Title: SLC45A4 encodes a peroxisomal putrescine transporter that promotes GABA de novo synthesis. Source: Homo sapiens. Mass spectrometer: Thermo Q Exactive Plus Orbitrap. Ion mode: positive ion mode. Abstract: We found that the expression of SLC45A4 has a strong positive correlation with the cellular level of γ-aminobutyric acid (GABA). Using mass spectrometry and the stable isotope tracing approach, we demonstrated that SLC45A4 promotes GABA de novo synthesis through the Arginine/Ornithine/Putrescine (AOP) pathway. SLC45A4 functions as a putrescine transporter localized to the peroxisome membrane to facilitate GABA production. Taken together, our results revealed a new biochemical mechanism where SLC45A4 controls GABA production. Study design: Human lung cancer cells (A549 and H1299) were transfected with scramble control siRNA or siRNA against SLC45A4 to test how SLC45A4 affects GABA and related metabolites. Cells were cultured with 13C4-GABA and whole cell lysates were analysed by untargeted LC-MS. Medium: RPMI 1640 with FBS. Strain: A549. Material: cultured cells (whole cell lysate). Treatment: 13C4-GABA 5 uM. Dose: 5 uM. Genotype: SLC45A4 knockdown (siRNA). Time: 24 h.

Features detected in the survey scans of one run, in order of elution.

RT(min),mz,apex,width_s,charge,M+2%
6.19,476.743,1.3e5,8,-,-
6.19,140.959,1.2e5,6,-,-
6.19,112.896,1.1e5,22,-,-
6.19,269.039,1.0e5,6,-,-
6.19,432.868,9.9e4,4,-,-
6.19,318.895,9.5e4,11,-,-
6.19,266.109,8.9e4,10,-,-
6.19,347.182,8.5e4,13,-,-
6.19,314.897,8.4e4,9,-,-
6.19,140.917,8.3e4,9,-,-
6.19,497.154,7.3e4,6,-,-
6.19,352.893,7.1e4,10,-,-
6.19,448.872,6.7e4,10,-,-
6.19,636.719,6.3e4,7,-,-
6.19,412.763,6.1e4,9,-,-
6.19,243.099,6.1e4,9,-,-
6.19,298.922,6.0e4,10,-,-
6.19,434.828,5.7e4,5,-,-
6.19,588.859,5.5e4,5,-,-
6.19,440.785,5.5e4,9,-,-
6.19,356.854,5.1e4,5,-,-
6.19,476.762,4.6e4,7,-,-
6.19,432.851,4.5e4,2,-,-
6.19,360.813,4.5e4,14,-,-
6.19,241.083,4.5e4,12,-,-
6.19,175.180,3.9e4,5,-,-
6.19,378.890,3.6e4,3,-,-
6.19,206.006,3.4e4,3,-,-
6.19,84.912,3.4e4,5,-,-
6.19,678.653,3.3e4,3,-,-
6.19,634.739,3.2e4,3,-,-
6.19,420.867,3.0e4,3,-,-
6.19,338.831,2.5e5,10,-,-
6.19,317.114,2.0e5,10,-,-
6.19,429.239,1.8e5,10,-,-
6.19,162.899,9.7e4,18,-,-
6.19,98.926,5.5e4,8,-,-
6.19,192.966,5.4e4,8,-,-
6.19,414.896,5.2e4,5,-,-
6.19,229.083,4.9e4,10,-,-
6.19,612.817,4.8e4,9,-,-
6.19,245.114,4.8e4,12,-,-
6.19,217.047,4.2e4,12,-,-
6.19,237.891,4.1e4,6,-,-
6.19,140.942,4.0e4,5,-,-
6.19,738.654,3.9e4,5,-,-
6.19,550.894,3.8e4,21,-,-
6.19,383.107,3.2e4,6,-,-
6.19,396.900,3.0e4,5,-,-
6.20,312.901,2.1e5,9,-,-
6.20,278.086,8.3e4,8,-,-
6.20,538.743,7.6e4,9,-,-
6.20,320.892,6.6e4,11,-,-
6.20,77.927,6.5e4,6,-,-
6.20,160.189,4.1e4,7,-,-
6.20,195.881,6.8e4,18,-,-
6.20,488.056,5.6e4,17,-,-
6.20,268.110,5.1e4,9,-,-
6.20,217.083,4.3e4,10,-,-
6.20,166.950,3.8e4,4,-,-
6.20,273.073,3.5e4,10,-,-
6.21,234.082,6.6e4,12,-,-
6.21,430.243,4.6e4,11,-,-
6.21,114.893,3.7e4,13,-,-
6.21,141.138,3.5e4,20,-,-
6.21,180.138,3.2e4,19,-,-
6.21,416.741,3.1e4,6,-,-
6.21,736.675,3.1e4,4,-,-
6.21,168.656,5.5e4,13,-,-
6.21,122.964,5.1e4,13,-,-
6.21,322.891,4.5e4,12,-,-
6.21,107.622,4.3e4,9,-,-
6.22,277.826,5.0e4,17,-,-
6.22,167.656,4.3e4,6,-,-
6.22,578.697,3.3e4,3,-,-
6.22,155.643,5.6e4,12,-,-
6.22,139.098,4.6e4,7,-,-
6.22,223.999,4.1e4,17,-,-
6.22,281.951,3.5e4,7,-,-
6.23,202.087,2.2e5,5,-,-
6.23,234.088,5.7e4,9,-,-
6.23,130.123,5.0e4,27,-,-
6.23,202.097,4.9e4,3,-,-
6.23,247.094,3.5e4,8,-,-
6.24,235.076,4.3e4,13,-,-
6.25,432.840,7.5e4,15,-,-
6.25,252.918,5.3e4,17,-,-
6.25,287.220,3.4e4,241,-,-
6.25,393.351,3.4e4,3,-,-
6.25,390.830,3.0e4,7,-,-
6.26,113.071,5.6e4,263,-,-
6.26,157.170,3.2e4,11,-,-
6.26,223.191,1.4e5,7,-,-
6.26,173.128,3.1e4,17,-,-
6.27,162.114,4.9e4,8,-,-
6.27,187.120,3.6e4,8,-,-
6.28,334.864,1.1e5,18,-,-
6.28,199.169,3.1e4,15,-,-
6.29,170.154,1.5e5,8,-,-
6.29,428.035,6.5e4,19,-,-
